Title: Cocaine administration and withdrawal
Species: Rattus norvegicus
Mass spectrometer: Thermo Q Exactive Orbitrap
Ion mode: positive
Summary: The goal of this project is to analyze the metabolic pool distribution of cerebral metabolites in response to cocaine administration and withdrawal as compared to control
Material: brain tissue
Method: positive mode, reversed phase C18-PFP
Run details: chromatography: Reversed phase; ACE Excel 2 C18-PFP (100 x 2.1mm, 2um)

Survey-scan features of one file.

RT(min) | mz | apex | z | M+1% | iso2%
5.75 | 383.5 | 3.3e4 | - | - | -
5.76 | 324.1 | 1.0e5 | - | - | -
5.76 | 307.3 | 4.0e4 | - | - | -
5.77 | 315.2 | 1.2e5 | - | - | -
5.77 | 798.0 | 5.0e4 | 1 | 52 | -
5.77 | 305.3 | 4.1e4 | - | - | -
5.77 | 234.1 | 3.8e4 | - | - | -
5.77 | 808.6 | 3.8e4 | 1 | 77 | -
5.77 | 274.4 | 3.7e4 | - | - | -
5.77 | 484.3 | 3.6e4 | - | - | -
5.77 | 129.2 | 3.5e4 | - | - | -
5.77 | 362.2 | 3.4e4 | - | - | -
5.77 | 314.2 | 3.4e4 | - | - | -
5.77 | 334.2 | 3.1e4 | - | - | -
5.77 | 103.2 | 4.6e4 | - | - | -
5.77 | 288.5 | 4.6e4 | - | - | -
5.77 | 331.3 | 3.1e4 | - | - | -
5.78 | 256.8 | 7.6e4 | 1 | 20 | -
5.78 | 96.4 | 3.1e4 | - | - | -
5.79 | 332.2 | 7.5e4 | - | - | -
5.81 | 672.7 | 8.9e4 | - | - | -
5.81 | 610.3 | 8.8e4 | - | - | -
5.81 | 599.3 | 8.0e4 | - | - | -
5.81 | 780.5 | 5.5e4 | 1 | 44 | -
5.81 | 466.7 | 5.1e4 | - | - | -
5.81 | 758.5 | 4.6e4 | - | - | -
5.81 | 902.3 | 4.5e4 | - | - | -
5.81 | 715.9 | 4.2e4 | - | - | -
5.81 | 387.1 | 3.9e4 | - | - | -
5.81 | 638.5 | 3.8e4 | - | - | -
5.81 | 601.4 | 3.7e4 | - | - | -
5.81 | 374.0 | 3.6e4 | - | - | -
5.81 | 386.0 | 3.5e4 | - | - | -
5.81 | 635.4 | 3.2e4 | - | - | -
5.82 | 716.3 | 1.2e5 | 1 | 53 | -
5.82 | 881.6 | 6.7e4 | - | - | -
5.82 | 598.3 | 6.6e4 | - | - | -
5.82 | 591.4 | 5.5e4 | 1 | 54 | -
5.82 | 637.6 | 5.5e4 | - | - | -
5.82 | 607.4 | 5.5e4 | - | - | -
5.82 | 599.8 | 4.9e4 | - | - | -
5.82 | 551.2 | 4.7e4 | - | - | -
5.82 | 557.2 | 4.5e4 | - | - | -
5.82 | 384.9 | 4.4e4 | - | - | -
5.82 | 365.2 | 4.1e4 | - | - | -
5.82 | 408.4 | 4.1e4 | - | - | -
5.82 | 671.6 | 4.0e4 | - | - | -
5.82 | 634.3 | 3.8e4 | - | - | -
5.82 | 409.3 | 3.7e4 | 1 | 44 | -
5.82 | 807.6 | 3.7e4 | - | - | -
5.82 | 584.3 | 3.1e4 | - | - | -
5.82 | 915.7 | 3.1e4 | - | - | -
5.83 | 815.7 | 7.8e4 | 1 | 66 | -
5.83 | 374.9 | 7.1e4 | - | - | -
5.83 | 284.4 | 5.8e4 | - | - | -
5.83 | 883.0 | 4.6e4 | - | - | -
5.83 | 676.5 | 3.6e4 | - | - | -
5.83 | 954.6 | 3.3e4 | - | - | -
5.84 | 416.9 | 6.3e4 | - | - | -
5.84 | 405.7 | 6.2e4 | - | - | -
5.84 | 350.2 | 3.2e4 | - | - | -
5.84 | 467.3 | 3.1e4 | - | - | -
5.84 | 585.8 | 3.6e4 | - | - | -
5.84 | 794.2 | 3.0e4 | - | - | -
5.85 | 632.3 | 9.3e4 | 1 | 48 | -
5.85 | 619.3 | 8.3e4 | - | - | -
5.85 | 829.6 | 5.0e4 | 1 | 72 | -
5.85 | 368.6 | 4.9e4 | - | - | -
5.85 | 673.6 | 4.4e4 | - | - | -
5.85 | 373.0 | 4.3e4 | - | - | -
5.85 | 693.5 | 3.8e4 | 1 | 64 | -
5.85 | 583.3 | 3.8e4 | - | - | -
5.85 | 572.6 | 3.7e4 | - | - | -
5.85 | 473.2 | 3.5e4 | - | - | -
5.85 | 487.4 | 3.4e4 | - | - | -
5.85 | 728.1 | 3.4e4 | - | - | -
5.85 | 399.5 | 3.2e4 | - | - | -
5.85 | 138.2 | 3.2e4 | - | - | -
5.85 | 724.6 | 3.1e4 | - | - | -
5.85 | 746.5 | 3.1e4 | - | - | -
5.85 | 909.1 | 3.0e4 | - | - | -
5.86 | 167.2 | 1.4e5 | - | - | -
5.86 | 851.7 | 9.3e4 | 1 | 41 | -
5.86 | 882.0 | 8.5e4 | - | - | -
5.86 | 603.4 | 7.2e4 | - | - | -
5.86 | 621.3 | 7.2e4 | 1 | 50 | -
5.86 | 631.3 | 5.6e4 | - | - | -
5.86 | 628.3 | 5.3e4 | - | - | -
5.86 | 629.3 | 5.3e4 | 1 | 47 | -
5.86 | 379.2 | 4.7e4 | - | - | -
5.86 | 959.8 | 4.0e4 | - | - | -
5.86 | 407.6 | 3.9e4 | - | - | -
5.86 | 613.5 | 3.8e4 | - | - | -
5.86 | 283.4 | 3.6e4 | - | - | -
5.86 | 504.8 | 3.5e4 | - | - | -
5.86 | 723.5 | 3.4e4 | - | - | -
5.86 | 884.8 | 3.4e4 | - | - | -
5.86 | 327.3 | 3.3e4 | - | - | -
5.86 | 623.3 | 3.3e4 | - | - | -
5.86 | 713.4 | 3.2e4 | - | - | -
5.86 | 876.7 | 3.1e4 | - | - | -
5.86 | 709.4 | 3.1e4 | - | - | -
5.86 | 696.4 | 3.1e4 | - | - | -
5.86 | 627.2 | 7.6e4 | - | - | -
5.86 | 370.3 | 5.4e4 | - | - | -
5.86 | 887.7 | 4.7e4 | 1 | 61 | -
5.86 | 907.7 | 4.4e4 | - | - | -
5.86 | 884.3 | 4.3e4 | - | - | -
5.86 | 582.2 | 4.1e4 | - | - | -
5.86 | 503.6 | 3.9e4 | - | - | -
5.86 | 903.5 | 3.4e4 | - | - | -
5.86 | 453.3 | 3.3e4 | - | - | -
5.86 | 380.2 | 3.3e4 | - | - | -
5.86 | 695.4 | 3.3e4 | - | - | -
5.86 | 796.8 | 3.2e4 | 1 | 75 | -
5.86 | 804.1 | 3.2e4 | - | - | -
5.86 | 511.6 | 3.2e4 | - | - | -
5.86 | 399.2 | 3.2e4 | - | - | -
5.86 | 685.4 | 3.1e4 | - | - | -
5.87 | 387.4 | 7.2e4 | - | - | -
5.87 | 829.5 | 5.0e4 | - | - | -
5.87 | 864.7 | 5.0e4 | - | - | -
5.87 | 782.5 | 4.2e4 | - | - | -
5.87 | 881.2 | 3.9e4 | - | - | -
5.87 | 618.4 | 3.9e4 | - | - | -
5.87 | 491.3 | 3.5e4 | - | - | -
5.87 | 784.4 | 3.5e4 | 1 | 51 | -
5.87 | 624.1 | 3.4e4 | - | - | -
5.87 | 970.6 | 3.4e4 | 1 | 75 | -
5.87 | 642.2 | 3.0e4 | - | - | -
5.88 | 96.9 | 1.2e5 | - | - | -
5.88 | 114.2 | 7.4e4 | - | - | -
5.88 | 164.9 | 6.8e4 | - | - | -
5.88 | 429.8 | 4.1e4 | - | - | -
5.88 | 105.0 | 4.0e4 | - | - | -
5.88 | 256.2 | 3.2e4 | - | - | -
5.89 | 750.5 | 5.9e4 | 1 | 62 | -
5.89 | 282.9 | 5.8e4 | - | - | -
5.89 | 204.3 | 4.8e4 | - | - | -
5.89 | 536.6 | 4.1e4 | - | - | -
5.89 | 443.3 | 3.9e4 | - | - | -
5.89 | 288.2 | 3.5e4 | - | - | -
5.91 | 173.1 | 6.5e4 | - | - | -
5.91 | 187.1 | 3.4e4 | - | - | -
5.93 | 450.3 | 1.2e5 | - | - | -
5.94 | 883.5 | 4.2e4 | - | - | -
5.94 | 442.3 | 3.4e4 | - | - | -
5.95 | 865.2 | 8.4e4 | - | - | -
5.95 | 881.9 | 8.0e4 | - | - | -
5.95 | 742.3 | 7.2e4 | - | - | -
5.95 | 485.2 | 5.3e4 | - | - | -
5.95 | 459.3 | 3.7e4 | - | - | -
5.95 | 715.7 | 3.3e4 | - | - | -
5.95 | 409.6 | 8.1e4 | - | - | -
5.95 | 711.5 | 4.6e4 | - | - | -
5.95 | 712.8 | 4.2e4 | - | - | -
5.95 | 839.1 | 4.0e4 | 1 | 70 | -
5.95 | 484.2 | 3.2e4 | - | - | -
5.96 | 801.2 | 1.2e5 | - | - | -
5.96 | 409.0 | 9.4e4 | - | - | -
5.96 | 900.0 | 9.1e4 | - | - | -
5.96 | 908.6 | 7.8e4 | - | - | -
5.96 | 495.1 | 7.7e4 | - | - | -
5.96 | 889.0 | 6.7e4 | 1 | 61 | -
5.96 | 686.6 | 6.6e4 | - | - | -
5.96 | 440.1 | 5.8e4 | - | - | -
5.96 | 614.4 | 5.6e4 | - | - | -
5.96 | 891.8 | 5.3e4 | - | - | -
5.96 | 905.7 | 5.1e4 | - | - | -
5.96 | 407.6 | 5.0e4 | - | - | -
5.96 | 863.1 | 4.8e4 | - | - | -
5.96 | 693.4 | 4.1e4 | - | - | -
5.96 | 978.2 | 3.9e4 | - | - | -
5.96 | 891.0 | 3.8e4 | - | - | -
5.96 | 510.0 | 3.8e4 | - | - | -
5.96 | 796.3 | 3.4e4 | 1 | 43 | -
5.96 | 886.6 | 3.1e4 | - | - | -
5.96 | 902.1 | 3.1e4 | - | - | -
5.97 | 817.3 | 1.4e5 | - | - | -
5.97 | 427.2 | 1.3e5 | - | - | -
5.97 | 621.4 | 1.2e5 | - | - | -
5.97 | 900.8 | 1.2e5 | - | - | -
5.97 | 687.6 | 9.5e4 | - | - | -
5.97 | 799.7 | 7.3e4 | - | - | -
5.97 | 825.7 | 6.7e4 | - | - | -
5.97 | 688.9 | 6.6e4 | - | - | -
5.97 | 693.8 | 6.3e4 | 1 | 58 | -
5.97 | 429.4 | 5.0e4 | - | - | -
5.97 | 831.6 | 4.8e4 | - | - | -
5.97 | 467.8 | 4.6e4 | - | - | -
5.97 | 873.0 | 4.6e4 | - | - | -
5.97 | 829.6 | 4.1e4 | - | - | -
5.97 | 512.1 | 4.0e4 | 1 | 51 | -
5.97 | 680.2 | 3.5e4 | - | - | -
5.97 | 742.8 | 3.5e4 | - | - | -
5.97 | 483.5 | 3.3e4 | - | - | -
5.97 | 505.3 | 1.4e5 | 1 | 50 | -
5.97 | 507.2 | 1.2e5 | 1 | 20 | 20
5.97 | 688.4 | 1.0e5 | 1 | 62 | -
5.97 | 426.2 | 1.0e5 | - | - | -
5.97 | 428.2 | 7.6e4 | 1 | 31 | -
5.97 | 896.1 | 6.0e4 | - | - | -
5.97 | 691.2 | 4.6e4 | - | - | -
5.97 | 695.5 | 4.5e4 | 1 | 40 | -
5.97 | 692.8 | 4.0e4 | - | - | -
5.98 | 691.8 | 4.6e4 | - | - | -
5.98 | 508.0 | 4.2e4 | - | - | -
5.98 | 694.2 | 3.4e4 | - | - | -
5.99 | 450.2 | 4.6e4 | - | - | -
5.99 | 334.8 | 5.7e4 | - | - | -
5.99 | 385.0 | 4.8e4 | - | - | -
5.99 | 312.2 | 4.4e4 | - | - | -
5.99 | 391.0 | 4.2e4 | - | - | -
5.99 | 96.3 | 3.5e4 | - | - | -
5.99 | 301.2 | 3.2e4 | - | - | -
5.99 | 538.2 | 3.1e4 | 1 | 55 | -
6.00 | 176.1 | 1.5e5 | - | - | -
6.00 | 207.8 | 1.2e5 | - | - | -
6.00 | 203.1 | 5.8e4 | - | - | -
6.00 | 313.7 | 5.5e4 | - | - | -
6.00 | 271.0 | 5.4e4 | - | - | -
6.00 | 260.9 | 5.3e4 | - | - | -
6.00 | 274.8 | 5.2e4 | - | - | -
6.00 | 242.9 | 5.2e4 | - | - | -
6.00 | 326.1 | 5.1e4 | - | - | -
6.00 | 274.1 | 4.9e4 | - | - | -
6.00 | 356.6 | 4.7e4 | - | - | -
6.00 | 273.1 | 4.4e4 | - | - | -
6.00 | 129.1 | 4.1e4 | - | - | -
6.00 | 536.2 | 4.1e4 | - | - | -
6.00 | 313.1 | 4.0e4 | - | - | -
6.00 | 262.9 | 3.9e4 | - | - | -
6.00 | 237.1 | 3.6e4 | - | - | -
6.00 | 387.0 | 3.4e4 | - | - | -
6.00 | 552.2 | 3.2e4 | - | - | -
6.00 | 584.4 | 3.2e4 | - | - | -
6.00 | 210.0 | 3.2e4 | - | - | -
6.00 | 534.8 | 3.1e4 | - | - | -
6.01 | 256.8 | 1.5e5 | 1 | 17 | 30
6.01 | 288.0 | 6.3e4 | - | - | -
6.01 | 354.4 | 4.8e4 | - | - | -
6.01 | 382.9 | 4.6e4 | - | - | -
6.01 | 249.2 | 3.3e4 | - | - | -
6.01 | 262.2 | 3.1e4 | - | - | -
6.01 | 670.5 | 3.1e4 | - | - | -
6.04 | 486.3 | 4.6e4 | - | - | -
6.04 | 410.1 | 3.4e4 | - | - | -
6.04 | 378.3 | 3.0e4 | - | - | -
6.05 | 728.2 | 3.5e4 | - | - | -
6.05 | 486.9 | 3.1e4 | - | - | -
6.06 | 206.8 | 8.2e4 | - | - | -
6.08 | 531.5 | 3.4e4 | - | - | -
6.09 | 532.2 | 6.1e4 | - | - | -
6.09 | 410.5 | 5.1e4 | - | - | -
6.09 | 533.1 | 3.9e4 | - | - | -
6.09 | 862.5 | 3.1e4 | - | - | -
6.10 | 419.1 | 4.3e4 | - | - | -
6.10 | 402.7 | 4.2e4 | - | - | -
6.10 | 414.3 | 3.7e4 | - | - | -
6.10 | 654.3 | 3.6e4 | - | - | -
6.10 | 412.7 | 5.7e4 | - | - | -
6.10 | 393.2 | 5.1e4 | - | - | -
6.10 | 412.1 | 3.7e4 | - | - | -
6.10 | 662.4 | 3.5e4 | - | - | -
6.10 | 655.2 | 3.1e4 | - | - | -
6.11 | 413.2 | 5.8e4 | - | - | -
6.11 | 204.1 | 5.2e4 | - | - | -
6.11 | 376.2 | 4.9e4 | - | - | -
6.11 | 850.4 | 3.9e4 | - | - | -
6.11 | 663.3 | 3.2e4 | - | - | -
6.12 | 607.6 | 9.1e4 | - | - | -
6.12 | 602.4 | 4.3e4 | - | - | -
6.12 | 414.0 | 3.9e4 | - | - | -
6.12 | 714.3 | 3.4e4 | 1 | 72 | -
6.12 | 596.3 | 3.4e4 | - | - | -
6.14 | 268.2 | 5.2e4 | - | - | -
6.14 | 288.6 | 3.4e4 | - | - | -
6.14 | 610.3 | 1.1e5 | - | - | -
6.14 | 354.9 | 4.3e4 | - | - | -
6.16 | 658.2 | 7.7e4 | 1 | 51 | -
6.16 | 881.8 | 3.7e4 | - | - | -
6.17 | 101.2 | 1.2e5 | - | - | -
6.17 | 606.4 | 6.1e4 | - | - | -
6.17 | 300.3 | 5.4e4 | 1 | 30 | -
6.17 | 288.2 | 4.8e4 | - | - | -
6.17 | 605.5 | 3.8e4 | - | - | -
6.17 | 329.5 | 3.4e4 | - | - | -
6.17 | 595.3 | 3.3e4 | - | - | -
6.17 | 88.2 | 3.3e4 | - | - | -
6.17 | 423.0 | 6.0e4 | - | - | -
6.17 | 640.3 | 3.9e4 | - | - | -
6.17 | 700.2 | 3.6e4 | - | - | -
6.17 | 686.1 | 3.5e4 | - | - | -
6.18 | 684.0 | 4.5e4 | 1 | 66 | -
6.18 | 279.2 | 4.3e4 | - | - | -
6.18 | 234.0 | 3.8e4 | - | - | -
6.19 | 612.3 | 5.0e4 | - | - | -
6.19 | 537.6 | 3.2e4 | - | - | -
6.20 | 268.7 | 1.2e5 | - | - | -
6.20 | 155.1 | 8.2e4 | - | - | -
6.20 | 638.2 | 7.1e4 | 1 | 55 | -
6.20 | 256.1 | 3.3e4 | - | - | -
6.20 | 613.5 | 3.2e4 | - | - | -
6.20 | 141.2 | 1.4e5 | - | - | -
6.20 | 96.3 | 5.6e4 | - | - | -
6.20 | 641.4 | 5.2e4 | - | - | -
6.20 | 634.0 | 3.5e4 | - | - | -
6.21 | 206.1 | 5.5e4 | - | - | -
6.21 | 314.3 | 4.8e4 | - | - | -
6.21 | 281.6 | 4.4e4 | - | - | -
6.21 | 289.0 | 3.1e4 | - | - | -
6.22 | 642.1 | 1.4e5 | 1 | 43 | -
6.22 | 251.1 | 6.8e4 | - | - | -
6.22 | 634.3 | 3.5e4 | - | - | -
6.23 | 254.7 | 5.8e4 | - | - | -
6.25 | 268.1 | 4.1e4 | - | - | -
6.25 | 208.0 | 4.1e4 | - | - | -
6.25 | 300.0 | 3.7e4 | - | - | -
6.26 | 198.9 | 1.4e5 | - | - | -
6.26 | 208.7 | 8.5e4 | - | - | -
6.26 | 200.9 | 7.3e4 | - | - | -
6.26 | 172.2 | 7.1e4 | - | - | -
6.26 | 200.1 | 7.0e4 | - | - | -
6.26 | 206.9 | 6.9e4 | - | - | -
6.26 | 212.8 | 6.5e4 | - | - | -
6.26 | 274.9 | 3.4e4 | - | - | -
6.26 | 304.0 | 3.2e4 | - | - | -
6.27 | 116.2 | 1.4e5 | - | - | -
6.27 | 127.2 | 1.1e5 | - | - | -
6.27 | 216.2 | 6.7e4 | - | - | -
6.27 | 220.1 | 6.0e4 | - | - | -
6.27 | 221.2 | 5.9e4 | - | - | -
6.27 | 217.1 | 4.7e4 | - | - | -
6.27 | 202.1 | 4.1e4 | - | - | -
6.27 | 303.8 | 4.0e4 | - | - | -
6.27 | 246.1 | 3.9e4 | - | - | -
6.27 | 219.1 | 3.6e4 | - | - | -
6.27 | 261.9 | 3.4e4 | - | - | -
6.27 | 253.1 | 3.4e4 | - | - | -
6.28 | 297.1 | 3.2e4 | - | - | -
6.29 | 198.1 | 9.2e4 | - | - | -
6.29 | 212.1 | 5.8e4 | - | - | -
6.29 | 295.0 | 5.6e4 | - | - | -
6.29 | 204.1 | 4.9e4 | - | - | -
6.30 | 280.0 | 3.3e4 | - | - | -
6.30 | 165.0 | 1.1e5 | - | - | -
6.30 | 147.1 | 8.6e4 | - | - | -
6.30 | 210.9 | 3.3e4 | - | - | -
6.30 | 296.0 | 3.3e4 | - | - | -
6.31 | 90.2 | 1.0e5 | - | - | -
6.31 | 194.0 | 9.3e4 | - | - | -
6.31 | 279.0 | 3.9e4 | - | - | -
6.31 | 128.2 | 3.1e4 | - | - | -
6.32 | 146.2 | 6.4e4 | - | - | -
6.32 | 222.2 | 4.0e4 | - | - | -
6.33 | 188.0 | 4.8e4 | - | - | -
6.34 | 164.1 | 1.0e5 | - | - | -
6.44 | 209.8 | 9.6e4 | - | - | -
6.44 | 95.7 | 4.4e4 | - | - | -
6.56 | 96.1 | 4.8e4 | - | - | -
